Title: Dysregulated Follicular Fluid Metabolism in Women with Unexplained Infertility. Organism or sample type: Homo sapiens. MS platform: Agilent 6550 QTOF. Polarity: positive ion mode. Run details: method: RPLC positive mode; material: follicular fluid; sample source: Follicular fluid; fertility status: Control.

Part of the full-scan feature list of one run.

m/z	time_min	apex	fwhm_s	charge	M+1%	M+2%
122.1016	4.87	2.4e3	24	-	-	-
320.1656	4.87	1.8e3	29	-	-	-
398.2332	4.92	2.9e4	19	1	18	-
172.1667	4.92	2.4e4	19	-	-	-
405.1472	4.92	1.7e4	15	1	21	-
426.2392	4.92	1.6e4	15	1	30	-
271.1115	4.92	1.6e4	22	-	-	-
268.1516	4.92	4.2e3	30	-	-	-
256.1056	4.92	2.2e3	16	-	-	-
143.1156	4.97	2.7e4	19	-	-	-
377.1738	4.97	2.0e4	22	-	-	-
165.0872	4.97	2.0e4	32	-	-	-
372.2190	4.97	1.6e4	19	1	21	-
332.2021	4.97	9.0e3	28	-	-	-
244.2232	4.97	7.7e3	35	-	-	-
271.1500	4.97	7.7e3	64	-	-	-
237.1641	4.97	6.7e3	12	-	-	-
244.1515	4.97	6.5e3	28	-	-	-
156.1359	4.97	6.3e3	28	-	-	-
365.2253	4.97	6.0e3	48	-	-	-
355.1925	4.97	5.9e3	19	-	-	-
174.1457	4.97	4.8e3	19	-	-	-
348.1648	4.97	3.8e3	22	-	-	-
292.1544	4.97	2.7e3	19	-	-	-
296.2005	4.97	2.5e3	15	-	-	-
177.1098	5.02	2.4e4	15	-	-	-
321.1260	5.02	2.0e4	15	-	-	-
238.1362	5.02	1.6e4	25	-	-	-
161.0626	5.02	1.4e4	15	-	-	-
178.0833	5.02	1.3e4	16	-	-	-
142.1203	5.02	1.0e4	28	-	-	-
349.1626	5.02	9.7e3	12	-	-	-
357.0944	5.02	6.0e3	12	-	-	-
136.0517	5.02	4.8e3	25	-	-	-
152.1056	5.02	4.5e3	43	-	-	-
202.0834	5.02	3.8e3	29	-	-	-
244.1869	5.07	3.4e4	18	1	15	-
129.0892	5.07	3.3e4	18	-	-	-
169.1305	5.07	1.6e4	18	-	-	-
310.1223	5.07	1.2e4	25	-	-	-
287.1069	5.07	1.1e4	18	-	-	-
265.0477	5.07	9.8e3	18	-	-	-
275.0764	5.07	8.6e3	18	-	-	-
379.1882	5.07	7.2e3	28	-	-	-
229.0788	5.07	6.7e3	16	-	-	-
182.1157	5.07	6.3e3	27	-	-	-
336.1378	5.07	4.7e3	18	-	-	-
208.1512	5.07	4.6e3	12	-	-	-
221.1129	5.07	3.9e3	65	-	-	-
145.0630	5.07	3.2e3	55	-	-	-
321.1632	5.07	2.4e3	15	-	-	-
123.0423	5.07	2.3e3	77	-	-	-
264.1557	5.13	3.2e4	19	1	27	-
149.0210	5.13	1.8e4	25	-	-	-
160.1099	5.13	1.6e4	16	-	-	-
177.0522	5.13	1.1e4	27	-	-	-
146.1153	5.13	1.1e4	15	-	-	-
223.1295	5.13	9.8e3	60	-	-	-
245.0751	5.13	8.8e3	31	-	-	-
288.1418	5.13	8.6e3	27	-	-	-
257.1136	5.13	8.3e3	24	-	-	-
163.0719	5.13	8.3e3	47	-	-	-
374.2369	5.13	7.6e3	18	-	-	-
141.0888	5.13	6.4e3	51	-	-	-
191.1032	5.13	5.3e3	108	-	-	-
147.0987	5.13	4.5e3	89	-	-	-
103.0738	5.13	4.4e3	78	-	-	-
228.1579	5.13	4.3e3	25	-	-	-
223.0931	5.13	3.9e3	71	-	-	-
353.1527	5.13	3.5e3	13	-	-	-
370.1427	5.13	3.4e3	19	-	-	-
351.1730	5.13	3.3e3	39	-	-	-
263.1238	5.13	2.9e3	37	-	-	-
397.3004	5.13	2.7e3	12	-	-	-
309.1326	5.13	2.3e3	13	-	-	-
361.1954	5.18	2.9e4	21	1	24	-
287.1426	5.18	2.4e4	27	-	-	-
151.1457	5.18	2.4e4	28	1	13	-
167.1402	5.18	1.5e4	25	-	-	-
137.0939	5.18	1.4e4	39	-	-	-
149.1299	5.18	1.3e4	34	-	-	-
139.0729	5.18	1.2e4	47	-	-	-
329.1322	5.18	1.1e4	31	-	-	-
312.2334	5.18	1.0e4	18	-	-	-
254.1710	5.18	1.0e4	25	-	-	-
133.0975	5.18	8.8e3	73	-	-	-
199.1533	5.18	6.8e3	21	-	-	-
333.1985	5.18	6.6e3	18	-	-	-
136.0737	5.18	5.9e3	21	-	-	-
302.2270	5.18	5.7e3	15	-	-	-
183.1339	5.18	5.2e3	38	-	-	-
125.0578	5.18	5.0e3	77	-	-	-
255.1146	5.18	5.0e3	18	-	-	-
253.1390	5.18	4.8e3	81	-	-	-
393.2159	5.18	4.8e3	13	-	-	-
272.1460	5.18	4.5e3	13	-	-	-
183.1121	5.18	4.3e3	34	-	-	-
315.1281	5.18	3.7e3	15	-	-	-
265.1386	5.18	3.6e3	75	-	-	-
249.1444	5.18	3.6e3	71	-	-	-
